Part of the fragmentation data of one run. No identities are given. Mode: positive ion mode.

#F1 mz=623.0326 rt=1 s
125.991 (13.5)
173.161 (10.9)
247.931 (12.8)
248.985 (16.6)
269.942 (22.3)
274.935 (18.8)
289.947 (20.0)
290.934 (14.1)
311.942 (11.5)
329.951 (14.8)
331.953 (17.6)
333.965 (14.4)
351.956 (21.5)
373.966 (12.5)
393.973 (25.1)
395.963 (11.5)
413.983 (22.0)
415.977 (16.5)
455.990 (35.9)
456.989 (12.4)
457.980 (13.6)
477.989 (40.3)
494.005 (10.9)
540.009 (100.0)
541.008 (34.8)
558.016 (52.1)
602.010 (11.2)
623.034 (96.9)

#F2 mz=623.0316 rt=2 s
125.992 (19.3)
188.021 (6.8)
248.978 (7.2)
270.976 (6.9)
289.946 (13.6)
309.953 (7.2)
331.961 (14.9)
351.962 (7.7)
373.965 (9.3)
393.970 (8.3)
394.968 (6.9)
395.966 (9.2)
413.979 (10.6)
415.976 (18.7)
417.960 (6.9)
430.080 (6.9)
455.990 (31.6)
457.990 (7.4)
475.996 (20.6)
477.989 (33.7)
479.000 (7.2)
540.006 (100.0)
540.114 (9.3)
541.008 (13.2)
558.020 (38.4)
560.041 (7.5)
613.745 (7.7)
623.031 (93.5)

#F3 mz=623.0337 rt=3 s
103.005 (5.9)
125.991 (10.1)
186.962 (9.3)
245.950 (6.3)
287.956 (7.1)
290.061 (6.3)
291.939 (7.5)
329.957 (5.9)
331.957 (18.7)
334.928 (10.0)
349.963 (8.8)
353.959 (9.5)
381.867 (6.1)
391.974 (9.6)
393.972 (20.4)
396.937 (8.4)
413.979 (12.9)
415.973 (19.9)
455.987 (10.7)
457.983 (13.2)
475.992 (25.3)
476.059 (9.2)
477.991 (43.5)
478.997 (13.0)
540.008 (100.0)
541.010 (9.1)
558.015 (24.6)
623.035 (93.6)

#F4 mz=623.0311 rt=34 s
124.004 (8.8)
125.993 (12.3)
136.062 (18.4)
245.975 (11.2)
268.983 (10.3)
289.945 (17.3)
290.008 (8.7)
291.943 (10.1)
292.924 (16.1)
309.948 (10.1)
329.961 (9.4)
331.958 (11.0)
332.932 (12.2)
333.948 (9.2)
351.965 (12.4)
393.969 (21.7)
411.983 (11.5)
413.975 (21.6)
415.970 (10.4)
455.990 (30.0)
475.995 (35.5)
477.990 (60.7)
478.991 (12.1)
494.011 (11.4)
540.006 (81.1)
541.023 (16.0)
558.019 (31.3)
623.033 (100.0)

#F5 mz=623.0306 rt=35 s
101.995 (8.8)
136.064 (17.9)
187.969 (7.0)
189.966 (7.0)
245.960 (7.3)
247.933 (9.1)
290.924 (10.6)
292.925 (9.3)
311.943 (9.4)
312.009 (7.0)
331.956 (12.0)
349.974 (7.0)
353.958 (15.3)
370.960 (8.4)
373.962 (7.6)
393.970 (19.5)
413.984 (10.0)
415.966 (15.6)
424.176 (7.4)
455.987 (20.2)
475.996 (12.7)
477.989 (34.7)
478.986 (8.1)
540.007 (75.3)
541.014 (10.0)
558.014 (44.1)
559.005 (7.2)
623.031 (100.0)

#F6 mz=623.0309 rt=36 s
186.963 (6.6)
206.977 (9.6)
219.190 (7.0)
235.273 (6.9)
247.942 (8.9)
290.939 (11.6)
331.953 (23.1)
393.973 (10.5)
413.970 (12.3)
415.972 (15.9)
416.949 (8.9)
455.990 (28.1)
457.983 (6.9)
475.996 (23.9)
477.990 (25.7)
478.077 (6.8)
478.977 (11.3)
494.009 (9.0)
513.282 (7.5)
519.529 (6.6)
519.994 (6.8)
540.005 (81.3)
541.013 (29.2)
558.018 (26.5)
559.018 (6.4)
602.015 (8.7)
621.213 (6.4)
623.031 (100.0)

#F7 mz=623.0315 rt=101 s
87.996 (8.9)
243.938 (7.7)
248.979 (8.3)
269.938 (10.1)
272.214 (7.6)
274.933 (9.1)
291.942 (8.9)
331.952 (14.0)
332.960 (9.9)
333.965 (8.0)
351.960 (15.2)
353.952 (15.5)
372.958 (8.0)
393.973 (19.3)
411.978 (13.6)
415.969 (12.1)
416.016 (12.1)
455.986 (16.4)
457.988 (16.4)
475.995 (23.0)
477.986 (64.8)
478.090 (7.7)
486.923 (8.1)
487.489 (8.2)
493.996 (8.0)
540.007 (100.0)
558.016 (38.4)
623.034 (79.4)

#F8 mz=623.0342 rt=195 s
125.990 (13.2)
185.098 (8.1)
196.000 (7.6)
204.979 (9.6)
216.948 (7.7)
254.919 (10.2)
284.133 (7.7)
289.949 (13.0)
290.981 (8.3)
349.962 (9.8)
351.951 (11.2)
360.122 (7.9)
372.121 (9.9)
373.964 (20.9)
391.996 (9.2)
393.975 (15.8)
407.991 (9.6)
413.979 (10.4)
455.986 (26.5)
457.986 (8.1)
475.994 (28.5)
477.993 (15.9)
516.111 (9.3)
540.010 (51.8)
541.007 (10.9)
558.020 (33.2)
620.897 (9.6)
623.036 (100.0)

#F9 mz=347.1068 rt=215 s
84.084 (10.3)
87.027 (12.0)
104.049 (9.2)
114.039 (100.0)
115.044 (9.9)
120.045 (8.5)
122.071 (8.3)
142.033 (10.3)
146.057 (10.1)
148.075 (8.6)
151.097 (9.0)
160.007 (11.4)
160.044 (75.7)
174.101 (16.7)
191.078 (8.8)
196.103 (10.1)
198.046 (9.4)
223.033 (10.1)
227.041 (9.0)
237.119 (8.3)
247.131 (9.9)
257.037 (8.6)
258.029 (10.5)
270.074 (10.5)
286.224 (8.5)
292.119 (9.4)
318.163 (10.8)
331.146 (12.0)

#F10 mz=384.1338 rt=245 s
112.970 (15.4)
121.032 (17.1)
140.070 (15.2)
143.096 (19.0)
146.880 (13.1)
156.140 (45.6)
157.145 (12.8)
164.994 (16.9)
169.078 (16.9)
182.905 (14.0)
183.151 (64.1)
184.089 (15.2)
184.155 (14.5)
196.003 (14.5)
202.120 (13.8)
205.132 (100.0)
206.947 (13.8)
211.091 (21.4)
223.089 (47.0)
224.094 (33.7)
247.034 (15.2)
248.103 (18.3)
260.995 (17.8)
263.148 (13.3)
268.121 (18.8)
283.165 (14.7)
363.191 (13.1)
365.114 (16.6)

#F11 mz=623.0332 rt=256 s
106.048 (6.4)
239.220 (5.9)
269.940 (9.3)
269.994 (8.3)
284.133 (6.2)
289.947 (6.1)
290.929 (7.4)
292.924 (7.2)
321.669 (6.4)
351.954 (10.7)
357.196 (6.0)
385.106 (7.6)
388.123 (6.9)
393.971 (14.3)
394.975 (8.5)
411.980 (7.7)
413.981 (18.4)
415.980 (17.2)
416.994 (6.1)
420.814 (6.6)
455.985 (7.2)
457.990 (7.3)
476.000 (9.8)
477.991 (24.7)
540.009 (46.4)
541.012 (7.0)
558.016 (23.3)
623.034 (100.0)

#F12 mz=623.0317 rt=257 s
125.994 (9.7)
145.021 (9.2)
231.768 (8.5)
237.909 (7.9)
249.992 (7.7)
270.980 (7.4)
287.954 (10.5)
309.951 (12.1)
315.068 (8.3)
321.099 (7.2)
329.957 (8.8)
331.952 (19.9)
352.023 (8.6)
353.955 (9.2)
373.968 (8.0)
383.022 (7.2)
391.972 (11.2)
393.971 (42.1)
413.971 (9.1)
415.980 (16.6)
455.985 (15.6)
475.998 (14.0)
477.005 (10.6)
477.988 (24.1)
540.007 (100.0)
541.016 (17.7)
558.014 (22.8)
623.033 (74.8)

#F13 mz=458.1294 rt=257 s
110.073 (8.9)
137.027 (9.5)
150.029 (8.6)
179.059 (8.2)
210.973 (8.3)
211.087 (15.0)
235.106 (9.5)
236.865 (7.2)
250.810 (8.0)
262.101 (8.3)
274.160 (14.1)
279.064 (15.5)
281.282 (8.6)
282.096 (7.9)
282.954 (8.0)
286.927 (7.9)
292.058 (7.8)
302.947 (7.4)
347.017 (8.4)
363.187 (10.8)
365.076 (8.4)
370.092 (11.7)
383.085 (7.8)
384.086 (9.7)
398.097 (100.0)
399.103 (51.7)
400.098 (11.1)
436.789 (8.2)

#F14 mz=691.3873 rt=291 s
169.047 (2.6)
187.059 (4.0)
211.132 (24.8)
212.134 (2.1)
357.190 (100.0)
358.193 (17.3)
359.194 (2.5)

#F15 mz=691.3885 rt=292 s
169.050 (3.1)
187.056 (2.5)
211.132 (17.4)
212.135 (3.3)
357.191 (100.0)
358.193 (19.9)
359.197 (2.5)

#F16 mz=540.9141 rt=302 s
153.002 (26.4)
181.066 (8.7)
200.955 (13.0)
202.952 (29.8)
209.063 (12.8)
210.068 (33.7)
234.974 (6.9)
300.151 (6.3)
351.035 (6.4)
352.949 (96.6)
353.948 (15.0)
354.946 (76.6)
355.950 (13.9)
365.019 (8.4)
378.019 (7.3)
379.032 (96.6)
380.035 (33.8)
381.029 (100.0)
381.121 (6.5)
382.033 (7.5)
382.071 (6.7)
442.918 (10.2)
442.951 (7.0)
444.931 (10.7)
444.987 (7.7)
446.923 (11.9)
538.918 (16.3)
540.913 (56.3)

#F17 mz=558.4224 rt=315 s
121.070 (7.8)
183.090 (7.9)
196.064 (5.9)
197.168 (8.3)
199.935 (7.4)
211.088 (100.0)
212.092 (31.9)
212.129 (8.7)
213.094 (7.0)
249.147 (6.2)
263.073 (6.7)
270.178 (7.9)
303.038 (7.1)
349.068 (30.4)
349.114 (6.9)
360.053 (6.7)
361.050 (7.4)
374.964 (5.9)
393.008 (6.5)
398.095 (55.6)
399.104 (10.8)
410.073 (7.3)
416.884 (6.6)
418.249 (6.3)
457.162 (6.5)
541.135 (7.3)
542.141 (6.2)
543.129 (5.9)

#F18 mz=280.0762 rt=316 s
81.988 (13.9)
100.019 (11.6)
109.014 (11.9)
115.038 (12.2)
116.052 (11.7)
119.039 (11.6)
120.045 (27.3)
137.007 (41.7)
140.035 (11.7)
144.046 (17.4)
146.021 (11.7)
150.048 (12.9)
154.027 (12.1)
158.044 (12.4)
158.081 (11.2)
162.057 (100.0)
163.058 (21.1)
171.106 (12.7)
182.021 (13.6)
182.085 (25.8)
183.092 (30.2)
210.078 (38.4)
211.088 (61.5)
219.068 (11.2)
230.029 (18.1)
236.097 (13.2)
264.031 (18.1)
265.040 (13.2)

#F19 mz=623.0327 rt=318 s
99.860 (10.6)
125.996 (10.4)
208.968 (10.0)
213.118 (11.2)
291.939 (12.3)
301.140 (10.4)
330.019 (11.1)
331.958 (24.0)
352.986 (11.8)
353.959 (13.1)
391.978 (15.7)
393.974 (20.4)
395.972 (10.9)
413.977 (13.1)
415.970 (15.3)
416.969 (10.0)
417.969 (12.3)
455.993 (26.1)
458.668 (11.9)
475.993 (11.4)
477.990 (33.1)
478.981 (10.4)
540.007 (56.7)
541.013 (13.3)
558.017 (35.8)
559.017 (13.6)
566.106 (10.7)
623.035 (100.0)

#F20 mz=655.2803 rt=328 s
100.021 (15.5)
129.105 (10.1)
130.069 (8.0)
149.008 (9.7)
166.075 (12.2)
175.031 (7.6)
266.142 (8.0)
334.301 (10.1)
337.102 (7.4)
341.066 (7.8)
350.976 (9.7)
356.115 (8.3)
380.032 (8.5)
397.979 (8.0)
408.055 (8.7)
409.166 (9.1)
413.265 (13.8)
430.741 (7.6)
472.989 (9.1)
476.897 (13.0)
488.188 (8.0)
504.467 (8.5)
542.900 (9.7)
549.157 (8.5)
581.113 (11.1)
635.089 (14.6)
653.186 (10.1)
655.276 (100.0)

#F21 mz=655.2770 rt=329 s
115.037 (10.7)
168.007 (11.1)
256.146 (10.9)
256.267 (10.7)
288.208 (9.6)
312.101 (10.9)
330.073 (14.6)
370.206 (12.4)
372.981 (13.3)
380.947 (14.8)
397.139 (9.4)
400.064 (9.6)
413.277 (11.5)
427.007 (9.4)
508.978 (12.8)
513.819 (10.9)
527.088 (12.6)
547.039 (11.7)
547.313 (10.0)
560.266 (10.2)
563.310 (11.7)
566.400 (10.2)
574.637 (11.1)
582.253 (13.9)
596.446 (12.6)
599.304 (11.3)
609.257 (10.7)
655.279 (100.0)

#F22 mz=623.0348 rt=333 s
87.998 (12.0)
214.068 (9.8)
219.091 (13.1)
227.932 (11.2)
271.075 (9.8)
274.929 (11.8)
309.232 (10.0)
316.952 (9.8)
336.993 (10.0)
337.237 (14.2)
349.072 (10.3)
365.111 (10.3)
393.974 (17.1)
413.977 (13.9)
415.986 (12.1)
455.989 (16.8)
475.995 (11.1)
477.990 (42.7)
506.573 (11.2)
540.009 (60.4)
540.120 (12.1)
541.006 (25.4)
554.771 (10.4)
558.027 (19.6)
559.015 (12.3)
602.024 (15.9)
621.422 (53.7)
623.031 (100.0)

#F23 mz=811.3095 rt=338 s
109.101 (5.6)
184.077 (5.2)
215.131 (5.7)
227.776 (4.7)
235.856 (4.7)
247.050 (5.8)
279.149 (5.4)
339.307 (4.7)
357.178 (4.8)
369.186 (5.0)
390.327 (5.9)
397.206 (4.6)
409.167 (8.7)
425.136 (100.0)
425.968 (7.0)
426.142 (26.4)
427.137 (16.9)
427.356 (5.0)
428.158 (5.2)
568.062 (5.8)
587.036 (5.6)
623.823 (6.6)
630.025 (5.8)
696.957 (5.5)
712.466 (4.7)
731.281 (5.1)
739.956 (5.9)
808.407 (5.4)

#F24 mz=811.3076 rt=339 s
101.070 (12.5)
188.949 (12.1)
262.957 (11.8)
337.233 (11.2)
364.059 (14.1)
375.184 (11.2)
379.931 (12.3)
385.944 (12.3)
387.180 (13.2)
400.915 (11.2)
409.159 (27.1)
410.163 (10.9)
423.232 (13.0)
425.139 (100.0)
425.205 (11.8)
426.144 (29.6)
427.139 (20.3)
427.302 (14.8)
443.143 (11.2)
451.176 (11.6)
466.024 (10.7)
497.943 (12.8)
548.961 (12.5)
603.017 (12.1)
632.017 (15.9)
728.407 (13.4)
746.991 (11.8)
779.134 (12.5)

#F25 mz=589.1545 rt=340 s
121.008 (12.3)
204.134 (12.5)
211.088 (100.0)
212.089 (31.5)
260.154 (11.2)
270.182 (12.3)
320.060 (32.1)
320.106 (12.5)
321.056 (21.1)
346.821 (14.7)
366.109 (12.5)
371.033 (12.5)
377.258 (12.3)
379.077 (15.3)
380.081 (19.0)
381.114 (10.8)
393.014 (13.1)
394.983 (11.0)
398.094 (45.4)
399.102 (18.6)
406.283 (11.0)
409.159 (12.7)
413.147 (11.9)
450.041 (12.1)
540.134 (14.7)
543.116 (28.4)
558.134 (40.7)
587.181 (11.2)

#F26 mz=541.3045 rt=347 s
105.074 (5.2)
144.097 (4.8)
156.019 (6.0)
163.112 (5.5)
172.991 (7.2)
177.078 (6.0)
185.135 (5.2)
227.140 (6.3)
228.151 (5.5)
229.149 (5.5)
246.038 (6.5)
260.163 (17.8)
265.964 (6.9)
280.171 (17.0)
282.149 (100.0)
283.148 (23.6)
284.150 (5.3)
286.181 (5.1)
293.004 (5.4)
304.257 (5.0)
323.144 (5.8)
333.989 (4.8)
336.067 (6.5)
421.190 (5.1)
453.180 (8.4)
457.196 (5.1)
481.191 (6.0)
482.216 (5.5)

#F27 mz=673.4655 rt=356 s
59.982 (7.6)
176.133 (5.9)
193.114 (7.2)
241.205 (5.6)
260.168 (8.0)
264.950 (7.0)
281.139 (6.3)
289.101 (5.7)
293.007 (9.7)
294.943 (7.1)
317.207 (6.7)
318.219 (5.5)
321.167 (5.5)
322.003 (6.0)
322.990 (6.2)
337.240 (19.6)
341.165 (7.7)
341.208 (61.7)
342.208 (19.5)
343.219 (5.8)
357.204 (21.1)
358.215 (6.6)
359.221 (100.0)
360.221 (15.5)
361.224 (5.6)
395.989 (8.6)
413.271 (7.9)
421.664 (6.1)

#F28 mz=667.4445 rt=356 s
193.781 (21.2)
223.095 (17.4)
254.149 (16.6)
256.063 (15.1)
287.083 (14.9)
297.242 (16.9)
317.175 (30.5)
328.977 (15.4)
329.179 (14.6)
335.188 (70.3)
337.236 (48.9)
350.193 (22.9)
351.176 (14.9)
352.211 (34.5)
353.203 (100.0)
354.206 (23.7)
355.096 (18.1)
355.236 (23.7)
369.199 (15.4)
370.198 (16.9)
371.212 (34.0)
372.214 (24.2)
397.266 (14.9)
537.159 (15.4)
623.050 (15.6)
631.424 (95.5)
632.429 (20.9)
633.442 (17.1)

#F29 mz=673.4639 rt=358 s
162.083 (10.6)
166.991 (12.2)
175.065 (10.8)
250.184 (12.0)
282.210 (12.6)
288.984 (10.8)
299.910 (10.6)
300.007 (12.6)
316.139 (12.4)
321.004 (18.3)
333.990 (24.4)
334.993 (23.2)
337.230 (15.4)
341.208 (100.0)
342.213 (21.5)
342.257 (11.8)
349.053 (14.0)
353.199 (11.0)
358.202 (12.4)
359.219 (75.4)
360.224 (20.5)
401.210 (11.4)
407.305 (11.2)
409.209 (10.8)
412.872 (10.4)
431.269 (11.8)
454.188 (13.0)
503.040 (11.0)

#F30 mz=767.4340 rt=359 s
95.012 (12.9)
166.978 (12.5)
171.145 (12.3)
202.109 (10.4)
216.091 (10.0)
217.100 (10.4)
220.136 (10.4)
229.098 (14.8)
265.935 (9.8)
296.337 (13.1)
337.234 (17.2)
338.242 (13.9)
413.284 (11.9)
417.981 (10.4)
433.180 (12.1)
449.181 (10.7)
451.096 (11.5)
451.175 (11.7)
453.189 (100.0)
453.246 (10.2)
454.192 (24.4)
572.257 (10.4)
574.976 (12.5)
581.108 (10.0)
676.102 (10.2)
677.571 (13.1)
690.015 (10.9)
706.007 (10.4)

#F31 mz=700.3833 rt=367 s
83.084 (5.6)
119.834 (5.6)
125.000 (6.6)
131.023 (4.9)
153.952 (6.4)
184.074 (21.1)
284.166 (4.9)
284.250 (8.3)
285.203 (4.7)
285.301 (6.1)
286.180 (100.0)
287.184 (18.7)
288.187 (12.6)
299.310 (8.9)
313.211 (5.3)
338.845 (7.0)
385.182 (4.8)
428.251 (5.8)
437.198 (21.3)
438.197 (16.8)
439.197 (4.9)
453.154 (4.9)
479.103 (5.6)
498.919 (6.0)
511.280 (4.8)
573.117 (5.5)
594.805 (5.2)
668.956 (5.6)

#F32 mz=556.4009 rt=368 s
118.972 (5.1)
178.937 (4.3)
207.102 (5.4)
217.147 (4.3)
232.131 (4.9)
242.158 (5.4)
243.158 (11.4)
244.006 (4.8)
244.171 (100.0)
245.014 (4.4)
245.175 (17.5)
246.179 (12.1)
265.070 (4.7)
270.184 (5.5)
299.307 (7.5)
303.204 (4.1)
327.007 (5.9)
332.164 (4.6)
333.090 (6.0)
343.070 (4.9)
346.059 (7.8)
383.150 (4.4)
385.180 (4.2)
421.097 (11.6)
423.109 (4.1)
437.192 (12.2)
438.197 (6.7)
510.032 (4.6)

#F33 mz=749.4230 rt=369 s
131.003 (8.6)
147.063 (8.8)
147.097 (10.7)
155.111 (9.8)
184.076 (20.2)
240.927 (11.1)
260.177 (8.0)
281.135 (8.6)
282.190 (9.8)
308.303 (9.8)
333.212 (8.6)
335.222 (13.8)
339.178 (8.8)
363.714 (9.4)
365.194 (8.6)
393.475 (9.6)
416.225 (9.0)
429.269 (8.8)
435.930 (10.1)
437.194 (100.0)
438.199 (30.4)
439.200 (13.8)
469.123 (8.8)
582.863 (10.9)
621.120 (10.4)
686.350 (9.6)
693.304 (9.4)
746.551 (8.6)

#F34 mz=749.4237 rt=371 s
115.052 (4.5)
119.087 (4.8)
143.089 (3.9)
146.031 (4.8)
164.014 (3.9)
172.022 (4.7)
182.056 (4.5)
204.081 (4.2)
231.076 (5.1)
253.132 (4.2)
267.158 (4.0)
281.140 (4.9)
335.224 (14.6)
336.227 (4.3)
339.167 (4.2)
342.198 (5.3)
358.178 (4.4)
400.959 (4.2)
415.213 (3.8)
437.194 (100.0)
437.284 (4.7)
438.200 (20.4)
439.199 (10.2)
446.191 (4.4)
456.189 (4.0)
578.284 (5.4)
667.272 (3.9)
745.834 (3.9)

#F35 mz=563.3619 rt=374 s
147.083 (6.5)
156.941 (6.0)
179.216 (4.7)
183.160 (5.8)
201.056 (4.7)
250.933 (6.1)
270.178 (4.7)
272.200 (6.2)
283.008 (5.3)
286.218 (6.5)
287.163 (4.8)
289.196 (7.1)
291.157 (6.2)
291.199 (4.8)
292.168 (35.7)
293.171 (12.3)
294.185 (100.0)
295.186 (13.6)
322.265 (5.6)
335.018 (4.9)
348.211 (7.8)
413.046 (4.7)
427.796 (6.7)
433.141 (4.8)
446.964 (5.5)
449.118 (6.6)
475.205 (5.6)
481.369 (5.2)

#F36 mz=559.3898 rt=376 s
65.932 (2.9)
104.963 (2.9)
122.099 (3.2)
146.031 (3.4)
159.070 (3.4)
161.140 (3.0)
177.020 (3.8)
186.153 (2.6)
206.047 (2.8)
230.946 (2.8)
243.076 (2.7)
244.169 (34.3)
244.202 (3.2)
245.174 (13.2)
246.172 (4.1)
270.185 (19.3)
271.188 (11.9)
271.900 (3.0)
272.202 (100.0)
273.206 (15.6)
274.209 (3.0)
287.956 (2.9)
288.197 (95.1)
289.202 (14.0)
289.235 (2.8)
291.215 (3.0)
351.966 (3.0)
402.680 (3.4)

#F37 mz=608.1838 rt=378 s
136.929 (16.5)
195.147 (15.6)
227.200 (15.6)
260.167 (20.2)
288.195 (22.1)
306.041 (21.9)
331.013 (25.0)
335.222 (30.4)
336.223 (23.1)
347.306 (27.7)
349.029 (65.2)
349.078 (15.6)
350.027 (21.7)
351.024 (24.3)
367.037 (100.0)
367.104 (22.9)
368.047 (21.2)
421.166 (38.2)
437.148 (16.8)
463.167 (20.4)
491.155 (21.4)
503.188 (22.6)
504.195 (24.3)
507.136 (52.1)
508.143 (16.1)
562.184 (30.9)
564.189 (20.9)
608.184 (75.2)

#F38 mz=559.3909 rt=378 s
112.029 (6.4)
142.109 (5.7)
155.007 (5.7)
173.143 (5.8)
194.124 (6.2)
229.977 (6.0)
231.816 (5.5)
243.162 (5.6)
244.170 (45.0)
244.245 (5.6)
245.172 (21.3)
263.164 (5.3)
270.186 (31.8)
271.187 (6.7)
272.203 (100.0)
273.207 (27.1)
275.277 (6.4)
275.781 (5.3)
287.864 (5.7)
288.198 (81.0)
289.201 (20.6)
290.203 (5.6)
291.202 (9.4)
292.164 (5.1)
292.211 (5.4)
294.189 (7.3)
338.856 (5.5)
383.329 (5.1)

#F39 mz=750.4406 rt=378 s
130.998 (17.9)
136.081 (12.9)
153.130 (15.5)
184.073 (13.2)
226.957 (13.9)
230.146 (17.7)
255.173 (18.1)
325.230 (13.4)
325.323 (15.8)
335.217 (15.3)
348.136 (12.9)
352.008 (14.8)
353.700 (12.9)
363.134 (20.5)
379.079 (16.0)
437.189 (24.9)
438.198 (17.2)
458.326 (100.0)
459.329 (20.7)
460.330 (13.4)
584.001 (14.8)
587.354 (13.9)
604.389 (13.9)
629.755 (17.4)
630.170 (14.4)
631.158 (13.9)
659.125 (19.3)
661.316 (14.1)

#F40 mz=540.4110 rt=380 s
117.095 (4.6)
129.103 (5.2)
159.130 (5.9)
163.079 (4.2)
170.106 (4.5)
182.029 (5.3)
205.993 (4.8)
227.102 (4.9)
229.134 (5.7)
234.147 (5.5)
243.054 (4.2)
243.132 (4.4)
260.199 (4.0)
264.271 (4.0)
266.327 (4.1)
270.187 (33.5)
271.189 (7.8)
271.917 (4.3)
272.084 (4.4)
272.202 (100.0)
273.206 (14.3)
282.160 (4.9)
313.142 (4.5)
313.314 (4.7)
372.095 (4.2)
373.434 (5.1)
506.385 (4.4)
514.270 (4.6)

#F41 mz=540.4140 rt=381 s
99.089 (8.3)
123.041 (9.4)
129.069 (6.9)
133.102 (7.7)
211.091 (8.0)
247.062 (6.6)
248.038 (8.7)
255.056 (7.2)
270.185 (49.5)
271.191 (14.5)
271.222 (6.5)
272.202 (100.0)
273.207 (21.3)
283.119 (8.1)
299.219 (6.9)
302.146 (6.5)
333.989 (6.4)
341.056 (6.4)
342.099 (7.3)
361.228 (8.5)
375.119 (7.2)
378.236 (6.6)
389.362 (8.1)
424.374 (7.5)
437.189 (8.3)
449.241 (9.1)
481.204 (9.9)
521.422 (7.3)

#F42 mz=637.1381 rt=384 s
157.081 (8.9)
163.092 (8.7)
175.118 (11.3)
188.073 (7.6)
195.064 (9.3)
255.834 (7.4)
260.164 (10.7)
296.228 (8.6)
313.323 (22.4)
314.311 (9.3)
319.221 (12.8)
322.233 (7.5)
325.324 (100.0)
326.326 (13.3)
327.176 (7.6)
335.316 (8.7)
337.103 (8.7)
337.237 (18.8)
338.241 (9.2)
347.310 (7.4)
378.975 (7.4)
415.271 (8.7)
465.008 (8.9)
534.100 (10.3)
536.088 (26.3)
537.096 (14.2)
538.089 (8.6)
635.430 (8.2)

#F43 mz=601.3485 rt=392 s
117.069 (10.3)
120.087 (10.5)
171.028 (10.7)
172.952 (11.4)
246.989 (20.3)
260.189 (12.4)
264.265 (11.4)
287.999 (14.0)
288.158 (9.9)
301.187 (14.0)
309.211 (10.9)
320.202 (12.4)
321.135 (12.4)
321.196 (19.6)
321.224 (9.1)
322.273 (31.0)
323.162 (100.0)
324.164 (53.5)
324.302 (9.1)
326.179 (11.0)
339.291 (15.1)
340.256 (12.0)
408.120 (11.6)
452.114 (9.1)
456.075 (9.1)
459.217 (9.3)
485.316 (10.9)
538.269 (11.4)

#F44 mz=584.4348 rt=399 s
111.114 (12.4)
148.090 (13.0)
195.150 (18.5)
222.885 (13.5)
244.168 (13.7)
245.175 (12.1)
260.172 (13.0)
265.274 (14.8)
270.187 (72.4)
270.267 (21.0)
271.190 (13.7)
272.202 (100.0)
273.205 (45.9)
275.165 (13.7)
282.281 (21.6)
285.206 (12.6)
286.214 (15.2)
287.217 (22.3)
288.200 (25.2)
296.201 (37.3)
298.221 (72.6)
299.218 (15.0)
382.318 (14.6)
406.134 (13.2)
527.298 (12.4)
529.807 (12.4)
543.386 (12.4)
545.358 (13.0)

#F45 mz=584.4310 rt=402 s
151.009 (7.3)
159.070 (6.8)
167.994 (7.0)
201.095 (7.0)
220.916 (7.6)
244.166 (12.1)
257.091 (7.3)
264.274 (6.4)
270.187 (22.3)
271.189 (6.8)
272.203 (100.0)
272.257 (7.6)
273.205 (22.1)
274.179 (11.7)
274.211 (11.8)
277.077 (6.3)
284.294 (7.1)
288.192 (19.8)
296.204 (11.2)
297.224 (7.8)
298.213 (22.1)
298.281 (7.8)
302.083 (7.5)
310.180 (7.4)
326.181 (9.4)
352.142 (7.3)
401.154 (6.8)
522.279 (7.4)

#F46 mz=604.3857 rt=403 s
100.972 (6.4)
104.953 (6.1)
127.038 (6.1)
147.087 (6.2)
159.068 (5.5)
204.123 (6.3)
244.096 (7.4)
244.174 (6.4)
245.100 (6.1)
268.172 (9.9)
270.187 (100.0)
271.192 (10.6)
275.148 (5.5)
284.166 (5.3)
286.197 (5.8)
291.195 (8.0)
319.136 (5.8)
325.165 (9.6)
330.293 (6.4)
337.107 (6.0)
339.342 (6.8)
388.201 (6.6)
458.327 (39.8)
459.329 (25.4)
460.322 (5.8)
489.221 (6.2)
533.277 (7.5)
565.000 (6.8)

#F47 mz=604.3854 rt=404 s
104.057 (17.0)
128.070 (15.3)
133.003 (16.5)
168.012 (14.1)
171.116 (13.4)
246.097 (15.8)
269.170 (16.7)
270.187 (81.1)
277.170 (12.9)
291.195 (44.5)
292.196 (23.9)
294.284 (12.9)
303.124 (18.4)
304.201 (15.3)
314.226 (12.9)
315.132 (13.4)
320.230 (13.6)
322.310 (15.6)
327.337 (19.9)
333.206 (100.0)
334.207 (19.6)
335.214 (13.2)
339.333 (53.6)
340.347 (13.6)
349.131 (13.4)
401.233 (14.1)
440.323 (23.2)
458.325 (70.1)

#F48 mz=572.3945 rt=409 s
119.087 (12.5)
162.062 (11.9)
170.150 (10.4)
191.829 (10.6)
195.044 (11.9)
219.008 (11.4)
227.176 (9.6)
228.106 (9.4)
244.093 (9.4)
246.144 (12.3)
249.976 (11.8)
253.132 (10.0)
254.903 (10.2)
258.151 (10.2)
260.166 (100.0)
261.164 (37.4)
276.161 (10.4)
283.282 (10.6)
286.190 (11.0)
288.196 (29.1)
289.181 (15.0)
365.236 (10.0)
373.157 (10.6)
417.152 (10.4)
422.880 (10.0)
441.508 (9.8)
478.251 (10.6)
491.073 (11.6)

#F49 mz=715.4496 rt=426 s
87.098 (5.9)
96.092 (5.7)
127.145 (6.5)
169.019 (5.5)
172.040 (6.0)
184.074 (10.8)
193.128 (5.0)
203.045 (5.7)
239.237 (6.6)
245.240 (7.6)
282.263 (7.2)
288.212 (5.8)
301.233 (5.1)
308.292 (5.5)
313.198 (5.4)
321.146 (8.8)
339.185 (10.5)
348.774 (5.6)
421.233 (100.0)
421.282 (15.1)
422.235 (18.7)
474.200 (5.6)
575.505 (15.1)
576.505 (6.9)
577.517 (8.9)
578.520 (6.1)
655.463 (5.8)
713.086 (5.2)

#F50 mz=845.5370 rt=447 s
109.103 (14.8)
126.074 (12.2)
153.135 (11.8)
184.076 (55.4)
185.076 (13.6)
274.944 (10.5)
279.242 (15.2)
293.211 (11.4)
341.265 (12.2)
353.210 (10.5)
371.167 (10.1)
379.177 (33.5)
380.170 (22.1)
420.203 (11.0)
456.295 (14.0)
502.077 (10.3)
505.169 (12.4)
527.321 (17.0)
528.319 (10.3)
544.295 (13.4)
548.319 (12.8)
549.303 (100.0)
550.307 (29.4)
551.288 (12.0)
552.317 (18.5)
561.312 (12.2)
661.610 (21.9)
825.286 (12.8)

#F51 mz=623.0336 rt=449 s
76.017 (12.1)
119.087 (12.5)
171.134 (16.8)
206.976 (14.0)
246.925 (12.9)
246.987 (13.4)
288.935 (12.5)
292.936 (12.7)
314.217 (12.3)
318.870 (14.9)
319.225 (100.0)
319.829 (12.3)
320.229 (21.2)
321.226 (15.5)
331.955 (15.5)
332.943 (14.0)
393.971 (39.9)
397.298 (12.5)
413.983 (14.6)
415.971 (24.4)
475.991 (27.6)
477.990 (17.4)
540.007 (57.6)
558.024 (14.7)
560.445 (12.1)
620.452 (13.0)
621.418 (14.0)
623.035 (99.1)

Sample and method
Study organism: Homo sapiens
Instrument: maXis
Preparation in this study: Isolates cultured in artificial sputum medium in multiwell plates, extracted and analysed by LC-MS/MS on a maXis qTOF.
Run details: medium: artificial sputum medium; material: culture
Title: CF Strains ASM Media
